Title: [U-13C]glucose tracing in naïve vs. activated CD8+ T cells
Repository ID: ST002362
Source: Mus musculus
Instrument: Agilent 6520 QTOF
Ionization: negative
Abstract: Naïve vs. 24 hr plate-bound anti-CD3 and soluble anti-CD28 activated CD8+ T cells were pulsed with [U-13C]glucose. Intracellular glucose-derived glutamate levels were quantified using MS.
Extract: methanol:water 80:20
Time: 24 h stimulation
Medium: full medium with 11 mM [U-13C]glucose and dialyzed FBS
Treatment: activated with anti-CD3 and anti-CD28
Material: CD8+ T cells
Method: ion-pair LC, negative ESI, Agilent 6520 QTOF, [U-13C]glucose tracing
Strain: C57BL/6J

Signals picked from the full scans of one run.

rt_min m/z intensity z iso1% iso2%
6.60 222.047 1.9e3 - - -
6.60 378.138 1.8e3 - - -
6.60 544.955 1.3e3 - - -
6.60 163.052 1.3e3 - - -
6.60 778.725 1.2e3 - - -
6.60 1007.652 1.2e3 - - -
6.60 220.050 4.6e3 - - -
6.60 838.704 4.5e3 - - -
6.60 620.768 4.1e3 - - -
6.60 740.727 3.8e3 - - -
6.60 538.806 2.2e3 - - -
6.60 658.765 2.0e3 - - -
6.60 860.686 2.0e3 - - -
6.60 707.756 1.8e3 - - -
6.61 500.809 3.6e3 - - -
6.61 762.710 2.5e3 - - -
6.61 642.750 1.7e3 - - -
6.61 882.668 1.2e3 - - -
6.61 266.905 2.5e3 - - -
6.61 296.891 2.1e3 - - -
6.61 134.865 2.0e3 - - -
6.61 380.854 1.3e3 - - -
6.62 404.874 3.3e3 - - -
6.62 352.902 3.1e3 - - -
6.62 132.867 2.2e3 - - -
6.62 957.971 2.0e3 1 34 -
6.63 342.878 1.2e3 - - -
6.63 113.989 4.2e3 - - -
6.63 426.856 2.8e3 - - -
6.63 394.845 1.9e3 - - -
6.63 214.932 1.6e3 - - -
6.63 470.822 1.3e3 - - -
6.63 180.973 1.9e3 - - -
6.63 156.925 1.8e3 - - -
6.63 522.793 1.7e3 - - -
6.63 114.990 1.2e3 - - -
6.64 154.928 4.7e3 - - -
6.64 306.898 3.5e3 - - -
6.64 322.913 2.2e3 - - -
6.64 328.880 2.1e3 - - -
6.64 448.839 2.1e3 - - -
6.64 274.887 1.9e3 - - -
6.64 222.915 1.4e3 - - -
6.64 396.862 1.6e3 - - -
6.64 374.885 1.4e3 - - -
6.64 244.896 1.3e3 - - -
6.65 102.957 1.9e3 - - -
6.65 154.969 1.6e3 - - -
6.65 342.873 1.3e3 - - -
6.66 353.068 2.1e3 - - -
6.67 647.860 1.6e3 - - -
6.67 407.945 4.5e3 - - -
6.67 387.971 3.0e3 1 42 53
6.67 505.922 3.0e3 1 15 -
6.67 527.904 2.7e3 - - -
6.67 409.953 1.9e3 - - -
6.67 112.022 1.7e3 - - -
6.67 507.928 1.6e3 - - -
6.67 236.016 1.5e3 - - -
6.67 669.849 1.3e3 - - -
6.67 292.001 1.3e3 - - -
6.67 269.014 3.9e3 - - -
6.67 289.993 2.7e3 - - -
6.67 216.039 2.4e3 - - -
6.67 204.004 2.0e3 - - -
6.67 168.027 1.7e3 - - -
6.67 576.981 1.6e3 - - -
6.67 179.056 1.6e3 - - -
6.67 206.008 1.6e3 - - -
6.67 217.043 1.5e3 - - -
6.67 388.977 1.4e3 - - -
6.68 270.016 4.3e3 - - -
6.68 197.039 3.5e3 - - -
6.68 459.028 2.4e3 1 48 -
6.68 271.021 2.4e3 - - -
6.68 359.046 1.8e3 - - -
6.68 578.989 1.4e3 1 52 70
6.68 481.009 1.3e3 1 46 -
6.68 290.998 1.2e3 - - -
6.68 339.070 4.0e3 - - -
6.68 192.023 2.7e3 - - -
6.68 457.022 2.6e3 1 26 -
6.68 342.079 1.9e3 - - -
6.68 340.071 1.9e3 - - -
6.68 435.041 1.7e3 - - -
6.68 461.033 1.6e3 - - -
6.68 437.043 1.3e3 - - -
6.68 201.071 1.3e3 - - -
6.68 218.045 1.3e3 - - -
6.68 394.158 1.2e3 - - -
6.69 337.062 4.9e3 1 23 -
6.69 321.101 4.9e3 - - -
6.69 247.032 4.1e3 - - -
6.69 245.026 3.1e3 - - -
6.69 322.104 3.0e3 - - -
6.69 249.039 2.3e3 - - -
6.69 340.075 2.1e3 - - -
6.69 345.088 1.3e3 - - -
6.69 439.051 1.2e3 - - -
6.69 567.978 2.1e3 - - -
